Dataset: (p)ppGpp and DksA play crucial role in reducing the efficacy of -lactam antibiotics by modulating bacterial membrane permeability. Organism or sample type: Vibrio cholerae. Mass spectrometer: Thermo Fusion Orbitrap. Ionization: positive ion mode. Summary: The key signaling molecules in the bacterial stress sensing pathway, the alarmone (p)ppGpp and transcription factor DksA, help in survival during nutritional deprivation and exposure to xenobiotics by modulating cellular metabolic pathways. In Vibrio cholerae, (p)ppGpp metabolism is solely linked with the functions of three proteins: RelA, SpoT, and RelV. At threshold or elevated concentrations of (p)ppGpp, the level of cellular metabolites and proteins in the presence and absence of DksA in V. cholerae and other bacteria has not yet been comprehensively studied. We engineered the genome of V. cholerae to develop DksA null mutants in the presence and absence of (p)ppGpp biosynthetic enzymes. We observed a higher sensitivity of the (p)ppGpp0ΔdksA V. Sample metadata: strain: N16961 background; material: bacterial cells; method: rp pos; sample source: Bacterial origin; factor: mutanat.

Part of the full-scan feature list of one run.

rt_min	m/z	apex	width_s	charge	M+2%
1.90	225.1828	4.5e3	48	-	-
1.90	153.0340	4.4e3	21	-	-
1.90	302.1720	3.3e3	9	-	-
1.93	129.1275	3.0e4	443	-	-
1.93	224.0633	2.9e4	186	-	-
1.93	149.9611	2.6e4	149	-	-
1.93	123.0554	1.3e4	479	-	-
1.93	239.0950	7.3e3	184	-	-
1.93	189.0006	5.4e3	48	-	-
1.93	173.0803	4.2e3	39	-	-
1.93	179.1064	4.0e3	11	-	-
1.93	617.1976	3.6e3	44	-	-
1.93	151.0088	3.5e3	19	-	-
1.96	209.1900	9.5e3	385	-	-
1.96	357.0670	9.3e3	50	-	-
1.96	333.0789	9.0e3	14	-	-
1.96	184.9693	7.7e3	25	-	-
1.96	163.1482	5.8e3	154	-	-
1.96	332.2796	5.6e3	53	-	-
1.96	86.0602	4.9e3	41	-	-
1.96	283.2129	4.7e3	18	-	-
1.96	278.1833	4.4e3	43	-	-
1.96	161.0961	4.3e3	11	-	-
1.96	100.0758	4.1e3	57	-	-
1.96	237.1848	3.9e3	14	-	-
1.96	272.2666	3.4e3	25	-	-
1.96	181.0712	3.1e3	14	-	-
1.99	157.1587	1.6e4	191	-	-
1.99	149.0961	7.9e3	53	-	-
1.99	183.1015	7.8e3	21	-	-
1.99	361.2081	7.6e3	7	-	-
1.99	171.1016	6.7e3	62	-	-
1.99	223.1604	6.6e3	57	-	-
1.99	241.2050	4.7e3	12	-	-
1.99	258.2510	4.3e3	25	-	-
1.99	332.5620	4.3e3	11	-	-
1.99	469.0991	4.2e3	11	-	-
1.99	119.0704	3.6e3	11	-	-
2.02	105.0034	2.3e4	136	-	-
2.02	266.0425	2.0e4	9	-	-
2.02	270.0138	1.6e4	9	-	-
2.02	139.0503	7.4e3	14	-	-
2.02	354.0575	7.0e3	12	-	-
2.02	556.1378	4.4e3	11	-	-
2.02	405.1244	3.0e3	14	-	-
2.05	125.1326	7.5e3	149	-	-
2.05	107.9669	4.8e3	19	-	-
2.05	256.1601	4.2e3	39	-	-
2.05	373.0806	4.1e3	14	-	-
2.05	234.9518	3.3e3	14	-	-
2.08	298.0820	2.2e4	191	-	-
2.08	151.0754	1.3e4	218	-	-
2.08	197.1900	7.6e3	128	-	-
2.08	237.1844	5.0e3	46	-	-
2.08	322.9928	4.8e3	57	-	-
2.08	146.9376	4.7e3	32	-	-
2.08	191.1795	4.4e3	30	-	-
2.08	147.0139	3.7e3	39	-	-
2.08	205.1223	3.7e3	53	-	-
2.08	270.2510	3.1e3	11	-	-
2.11	141.0154	2.5e4	9	-	-
2.11	111.0442	8.3e3	291	-	-
2.11	129.0546	6.3e3	43	-	-
2.11	186.1601	6.0e3	12	-	-
2.11	372.3191	5.8e3	165	-	-
2.11	213.1486	5.1e3	83	-	-
2.11	421.3223	5.1e3	81	-	-
2.11	285.2425	4.4e3	23	-	-
2.11	267.2320	4.3e3	19	-	-
2.11	197.1173	4.2e3	16	-	-
2.11	229.1800	3.9e3	16	-	-
2.11	142.9481	3.7e3	23	-	-
2.11	212.0530	3.7e3	7	-	-
2.11	329.0058	3.4e3	16	-	-
2.14	203.1390	2.7e4	12	-	-
2.14	188.1155	1.1e4	11	-	-
2.14	141.0910	1.0e4	32	-	-
2.14	281.2476	6.1e3	145	-	-
2.14	136.1050	4.9e3	103	-	-
2.17	279.0292	4.0e4	9	-	-
2.17	290.9799	4.0e4	9	-	-
2.17	297.0398	3.3e4	9	-	-
2.17	321.9983	2.6e4	9	-	-
2.17	218.9587	2.6e4	11	-	-
2.17	207.0080	2.2e4	11	-	-
2.17	221.0236	2.1e4	9	-	-
2.17	135.0805	1.9e4	195	-	-
2.17	415.0161	1.8e4	9	-	-
2.17	187.0088	1.4e4	11	-	-
2.17	220.9969	1.3e4	11	-	-
2.17	375.0951	1.2e4	151	-	-
2.17	296.9895	1.2e4	11	-	-
2.17	401.0272	1.1e4	7	-	-
2.17	277.0405	1.1e4	7	-	-
2.17	205.1183	9.3e3	7	-	-
2.17	259.1038	8.3e3	9	-	-
2.17	373.1899	8.2e3	11	-	-
2.17	203.0811	6.8e3	16	-	-
2.17	477.2276	5.8e3	7	-	-
2.17	450.1134	4.1e3	14	-	-
2.20	311.0554	3.8e4	9	-	-
2.20	95.0857	3.7e4	418	-	-
2.20	281.0245	2.8e4	9	-	-
2.20	174.9914	2.5e4	11	-	-
2.20	293.0448	2.2e4	9	-	-
2.20	119.0340	2.0e4	12	-	-
2.20	286.0898	1.9e4	11	-	-
2.20	307.9826	1.8e4	7	-	-
2.20	303.0064	1.3e4	11	-	-
2.20	73.0286	1.3e4	12	-	-
2.20	249.9771	1.2e4	9	-	-
2.20	436.9981	1.2e4	9	-	-
2.20	247.0489	1.1e4	7	-	-
2.20	205.0194	1.0e4	9	-	-
2.20	372.9844	9.9e3	7	-	-
2.20	239.0342	8.1e3	9	-	-
2.20	235.9615	7.8e3	9	-	-
2.20	156.9809	7.8e3	9	-	-
2.20	246.0974	7.8e3	11	-	-
2.20	193.0020	7.8e3	11	-	-
2.20	375.2239	7.0e3	9	-	-
2.20	281.0120	6.9e3	9	-	-
2.20	221.9822	6.5e3	9	-	-
2.20	288.1555	6.4e3	16	-	-
2.20	208.9299	6.1e3	11	-	-
2.20	188.9975	5.8e3	7	-	-
2.20	215.2006	5.5e3	140	-	-
2.20	84.0809	4.7e3	39	-	-
2.20	118.0500	4.4e3	27	-	-
2.20	300.0789	3.4e3	12	-	-
2.23	206.0482	4.2e4	12	-	-
2.23	278.5726	2.1e4	12	-	-
2.23	348.0705	1.4e4	25	-	-
2.23	229.2162	1.0e4	136	-	-
2.23	256.2352	8.8e3	243	-	-
2.23	108.0809	7.1e3	239	-	-
2.23	264.1078	6.7e3	11	-	-
2.23	97.0077	5.3e3	81	-	-
2.23	159.0652	4.5e3	44	-	-
2.23	226.1590	4.5e3	57	-	-
2.23	424.1022	4.4e3	16	-	-
2.23	238.9799	4.3e3	7	-	-
2.26	115.1118	2.3e4	190	-	-
2.26	225.0605	2.2e4	159	-	-
2.26	99.1170	1.5e4	167	-	-
2.26	281.0512	1.1e4	161	-	-
2.26	322.1068	1.1e4	14	-	-
2.26	284.2666	7.4e3	234	-	-
2.26	128.1152	5.9e3	28	-	-
2.26	253.2527	5.8e3	112	-	-
2.26	297.2789	5.6e3	51	-	-
2.26	282.2792	4.2e3	71	-	-
2.26	207.2108	3.8e3	44	-	-
2.26	469.0991	3.3e3	16	-	-
2.26	285.2061	3.2e3	12	-	-
2.29	255.2683	1.2e4	170	-	-
2.29	93.0700	9.2e3	103	-	-
2.29	369.3517	7.0e3	122	-	-
2.29	173.1536	6.5e3	170	-	-
2.29	113.0234	5.8e3	73	-	-
2.29	103.0391	5.3e3	124	-	-
2.29	193.0287	4.9e3	46	-	-
2.29	442.3010	4.8e3	32	-	-
2.29	187.1693	4.6e3	69	-	-
2.32	143.1431	1.7e4	172	-	-
2.32	269.2114	1.3e4	509	-	-
2.32	167.0555	1.2e4	149	-	-
2.32	269.1609	1.1e4	12	-	-
2.32	107.0009	5.4e3	73	-	-
2.32	179.1065	4.8e3	69	-	-
2.32	129.0659	3.6e3	11	-	-
2.32	125.0427	2.8e3	21	-	-
2.35	103.0755	4.1e4	142	-	-
2.35	120.9809	2.4e4	156	-	-
2.35	130.9653	1.6e4	46	-	-
2.35	306.3003	1.2e4	193	-	-
2.35	141.0909	1.1e4	7	-	-
2.35	183.1015	8.5e3	32	-	-
2.35	310.0956	4.4e3	9	-	-
2.35	255.1955	4.2e3	32	-	-
2.35	243.1955	3.3e3	7	-	-
2.35	136.1203	3.0e3	14	-	-
2.38	165.0910	4.1e4	25	-	-
2.38	372.1058	3.2e4	214	-	-
2.38	132.9983	8.6e3	39	-	-
2.38	71.0493	7.7e3	239	-	-
2.38	217.1071	5.8e3	129	-	-
2.38	300.0613	5.4e3	133	-	-
2.38	344.1107	5.2e3	16	-	-
2.38	301.0586	4.5e3	23	-	-
2.38	434.2249	2.8e3	12	-	-
2.41	352.0364	9.4e3	14	-	-
2.41	464.1308	5.6e3	170	-	-
2.41	235.1541	5.0e3	69	-	-
2.41	165.1638	4.5e3	71	-	-
2.41	151.9746	3.4e3	32	-	-
2.41	231.1956	2.9e3	11	-	-
2.43	101.0962	2.5e4	170	-	-
2.43	535.1883	2.2e4	19	-	-
2.43	227.2370	1.1e4	128	-	-
2.43	315.0404	8.3e3	12	-	-
2.43	258.2510	4.7e3	28	-	-
2.43	93.0128	4.5e3	19	-	-
2.43	428.3816	3.1e3	23	-	-
2.46	511.1285	3.6e4	11	1	-
2.46	329.0293	3.6e4	14	-	-
2.46	489.1466	2.5e4	11	-	-
2.46	118.9427	2.2e4	119	-	-
2.46	345.0019	1.2e4	11	-	-
2.46	343.9938	1.2e4	11	-	-
2.46	283.0328	9.9e3	12	-	-
2.46	426.1509	8.3e3	7	-	-
2.46	334.9730	6.8e3	11	-	-
2.46	167.9716	6.8e3	87	-	-
2.46	513.1048	6.1e3	11	-	-
2.46	573.0991	5.9e3	7	-	-
2.46	383.0336	5.8e3	11	-	-
2.46	631.0765	4.9e3	9	-	-
2.46	236.2090	4.1e3	34	-	-
2.46	88.0394	3.1e3	12	-	-
2.49	313.0517	1.6e4	14	-	-
2.49	325.0174	1.5e4	12	-	-
2.49	338.0750	6.9e3	12	-	-
2.49	533.1107	5.9e3	11	-	-
2.49	147.0441	5.7e3	9	-	-
2.49	183.0783	3.4e3	7	-	-
2.52	123.0441	1.2e4	14	-	-
2.52	159.1380	1.1e4	191	-	-
2.52	470.1148	5.7e3	9	-	-
2.55	124.1202	4.4e3	14	-	-
2.55	520.1394	4.4e3	34	-	-
2.55	226.0451	4.1e3	7	-	-
2.55	172.1414	3.4e3	27	-	-
2.55	206.0668	3.3e3	39	-	-
2.55	229.1799	3.1e3	27	-	-
2.58	246.1449	1.0e4	11	-	-
2.58	211.2057	8.4e3	195	-	-
2.58	193.1210	3.7e3	14	-	-
2.61	406.3529	2.0e4	9	-	-
2.61	154.0839	1.4e4	9	-	-
2.61	134.9869	1.3e4	119	-	-
2.61	143.1180	7.1e3	11	-	-
2.61	143.0816	4.3e3	34	-	-
2.61	159.1128	3.3e3	12	-	-
2.61	234.9518	2.7e3	12	-	-
2.64	374.0976	2.9e4	211	-	-
2.64	136.9533	1.1e4	69	-	-
2.64	106.0042	4.2e3	19	-	-
2.64	315.1301	4.2e3	9	-	-
2.64	158.1258	3.5e3	34	-	-
2.67	165.0910	3.9e4	34	-	-
2.67	234.2428	3.8e4	234	-	-
2.67	355.0700	3.6e4	221	-	-
2.67	224.0670	1.5e4	145	-	-
2.67	106.9921	9.8e3	115	-	-
2.67	163.9403	5.5e3	105	-	-
2.67	201.1849	4.9e3	128	-	-
2.67	148.0605	4.3e3	14	-	-
2.67	189.1122	2.6e3	16	-	-
2.70	85.0649	1.6e4	229	-	-
2.70	225.2213	8.6e3	170	-	-
2.70	184.9693	7.8e3	48	-	-
2.70	195.1227	7.6e3	35	-	-
2.70	116.1071	6.9e3	161	-	-
2.70	199.1329	6.6e3	149	-	-
2.70	166.9864	5.7e3	28	-	-
2.70	193.1207	5.2e3	69	-	-
2.70	266.9780	3.1e3	14	-	-
2.73	257.2475	2.2e4	163	-	-
2.73	130.9652	1.4e4	25	-	-
2.73	199.2057	1.4e4	186	-	-
2.73	133.1004	1.1e4	21	-	-
2.73	171.1744	1.0e4	165	-	-
2.73	260.1969	9.3e3	9	-	-
2.73	125.0026	8.8e3	113	-	-
2.73	298.0861	8.4e3	133	-	-
2.73	277.2486	7.6e3	145	-	-
2.73	449.1219	7.5e3	48	-	-
2.73	107.0492	7.3e3	143	-	-
2.73	75.0806	6.0e3	124	-	-
2.73	131.1067	5.6e3	106	-	-
2.73	383.1678	5.5e3	12	-	-
2.73	175.1482	5.3e3	16	-	-
2.73	302.1721	4.6e3	12	-	-
2.73	100.0394	4.5e3	44	-	-
2.73	191.1794	4.0e3	37	-	-
2.73	158.0812	3.7e3	9	-	-
2.73	252.1887	3.7e3	80	-	-
2.73	254.1864	3.7e3	11	-	-
2.73	255.1955	3.7e3	18	-	-
2.73	617.1973	3.4e3	105	-	-
2.76	219.1340	2.6e4	9	-	-
2.76	274.1762	1.8e4	14	-	-
2.76	163.1118	9.2e3	190	-	-
2.76	185.1648	7.4e3	11	-	-
2.76	137.0962	7.4e3	190	-	-
2.76	135.9454	6.5e3	108	-	-
2.76	239.2370	6.4e3	92	-	-
2.76	129.0546	5.7e3	35	-	-
2.76	164.9481	5.6e3	119	-	-
2.76	129.0659	5.5e3	30	-	-
2.76	288.1555	5.0e3	11	-	-
2.76	594.1583	4.3e3	60	-	-
2.76	189.0006	4.1e3	16	-	-
2.76	104.0789	3.7e3	12	-	-
2.76	243.1954	3.4e3	12	-	-
2.76	251.2007	3.3e3	28	-	-
2.76	253.1800	3.2e3	12	-	-
2.76	80.9480	2.9e3	11	-	-
2.76	115.0867	2.8e3	16	-	-
2.79	225.0429	6.1e3	154	-	-
2.79	223.1602	5.6e3	12	-	-
2.79	118.0686	5.0e3	158	-	-
2.82	191.9719	7.1e3	89	-	-
2.82	247.1290	6.3e3	11	-	-
2.82	213.1234	6.2e3	30	-	-
2.82	348.3110	5.8e3	9	-	-
2.82	299.1004	5.0e3	11	-	-
2.82	126.0995	3.3e3	23	-	-
2.85	406.3529	3.8e4	9	1	-
2.85	154.0839	2.7e4	7	-	-
2.85	392.3372	1.9e4	9	-	-
2.85	418.3165	1.3e4	11	-	-
2.85	364.2694	1.1e4	7	-	-
2.85	245.1861	7.4e3	7	-	-
2.85	348.2745	5.2e3	7	-	-
2.85	142.1672	4.3e3	21	-	-
2.85	130.1308	3.2e3	14	-	-
2.88	637.1173	5.1e3	23	-	-
2.88	243.2319	5.1e3	112	-	-
2.88	112.0839	3.9e3	37	-	-
2.88	95.0493	2.9e3	16	-	-
2.91	285.2789	1.4e4	129	-	-
2.91	233.1496	7.5e3	9	-	-
2.91	260.1606	6.4e3	11	-	-
2.91	74.0683	5.1e3	83	-	-
2.91	268.1657	4.8e3	11	-	-
2.91	139.0503	4.4e3	14	-	-
2.91	90.0632	3.8e3	58	-	-
2.91	392.1083	3.1e3	21	-	-
2.94	101.0598	3.7e4	287	-	-
2.94	145.1224	2.2e4	184	-	-
2.94	97.1013	1.8e4	190	-	-
2.94	183.1015	8.6e3	19	-	-
2.94	213.2213	7.7e3	126	-	-
2.94	137.0598	6.8e3	179	-	-
2.94	384.1879	6.5e3	14	-	-
2.94	115.0388	6.2e3	55	-	-
2.94	117.0547	4.9e3	131	-	-
2.94	146.9376	4.5e3	55	-	-
2.94	173.0805	4.2e3	19	-	-
2.94	442.3011	3.5e3	9	-	-
2.94	113.0190	3.4e3	9	-	-
2.94	234.9517	3.2e3	9	-	-
2.94	177.0071	3.0e3	25	-	-
2.97	148.9758	3.3e4	90	-	-
2.97	135.1169	2.7e4	355	-	-
2.97	157.0472	1.8e4	9	-	-
2.97	219.0176	7.3e3	7	-	-
2.97	239.1490	4.2e3	62	-	-
2.97	250.2014	3.5e3	16	-	-
2.97	131.9505	2.8e3	16	-	-
3.00	281.0745	3.1e4	12	-	-
3.00	141.1275	2.8e4	259	1	-
3.00	79.0544	8.5e3	163	-	-
3.00	84.0809	5.3e3	44	-	-
3.00	323.0640	4.8e3	14	-	-
3.00	253.2023	4.1e3	18	-	-
3.00	187.1693	4.0e3	53	-	-
3.00	394.3470	3.9e3	41	-	-
3.00	194.1468	3.6e3	16	-	-
3.00	163.0390	3.4e3	37	-	-
3.00	201.1121	3.3e3	30	-	-
3.03	177.9560	1.5e4	140	-	-
3.03	163.0182	8.0e3	145	-	-
3.03	223.1602	4.6e3	20	-	-
3.03	680.1103	3.7e3	19	-	-
3.03	279.2723	3.2e3	11	-	-
3.05	111.0806	3.5e4	145	-	-
3.05	217.2162	2.8e4	154	-	-
3.05	308.0812	2.8e4	23	2	-
3.05	205.1951	1.8e4	220	1	-
3.05	156.1464	6.5e3	200	-	-
3.05	159.9692	6.1e3	87	-	-
3.05	307.1904	5.3e3	145	-	-
3.05	93.0128	5.2e3	67	-	-
3.05	143.0339	3.8e3	18	-	-
3.05	81.0449	3.7e3	51	-	-
3.05	151.9746	3.4e3	12	-	-
3.05	267.2682	2.6e3	12	-	-
3.08	635.1414	2.1e4	23	-	-
3.08	248.0765	1.8e4	12	-	-
3.08	270.0584	1.1e4	12	-	-
3.08	265.0853	1.1e4	9	-	-
3.08	165.1387	8.1e3	161	-	-
3.08	651.1061	7.5e3	9	-	-
3.08	179.1795	4.1e3	85	-	-
3.08	297.2789	4.0e3	37	-	-
3.08	159.0652	3.8e3	21	-	-
3.08	115.0503	3.3e3	32	-	-
